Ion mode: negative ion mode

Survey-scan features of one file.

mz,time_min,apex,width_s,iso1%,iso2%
572.431,14.81,4.8e1,7,-,-
162.840,14.81,2.3e1,12,-,-
263.169,14.82,3.9e1,3,-,-
195.816,14.82,1.9e1,5,-,-
846.623,14.82,1.5e1,7,-,-
437.341,14.83,1.9e1,4,-,-
176.828,14.83,1.6e1,4,-,-
481.342,14.84,2.7e1,5,-,-
572.436,14.85,5.2e1,5,-,-
138.871,14.85,3.2e1,11,-,-
321.219,14.85,2.1e1,6,-,-
406.272,14.87,6.7e1,14,-,-
136.879,14.87,6.1e1,13,-,-
339.198,14.87,1.5e1,3,-,-
102.944,14.88,2.7e1,4,-,-
182.863,14.88,2.0e1,5,-,-
134.887,14.89,8.7e1,5,-,-
197.811,14.89,3.0e1,6,-,-
199.850,14.89,2.9e1,7,-,-
421.224,14.89,2.0e1,5,-,-
200.861,14.91,1.5e1,5,-,-
176.825,14.93,2.4e1,4,-,-
885.687,14.93,1.9e1,4,-,-
710.530,14.93,1.6e1,4,-,-
174.830,14.93,6.6e1,17,-,-
117.924,14.93,3.0e1,10,-,-
199.802,14.93,1.6e1,4,-,-
492.099,14.94,4.3e1,3,-,-
572.429,14.95,5.8e1,11,-,-
481.336,14.95,3.3e1,5,-,-
887.650,14.95,1.6e1,7,-,-
326.189,14.95,1.4e1,4,-,-
494.105,14.97,3.9e1,3,-,-
699.496,14.97,3.3e1,4,-,-
887.674,14.97,1.4e1,5,-,-
176.832,14.98,1.9e1,7,-,-
174.829,14.98,5.7e1,12,-,-
162.839,14.98,2.7e1,10,-,-
707.503,14.99,2.0e1,2,-,-
669.512,15.00,5.2e1,3,-,-
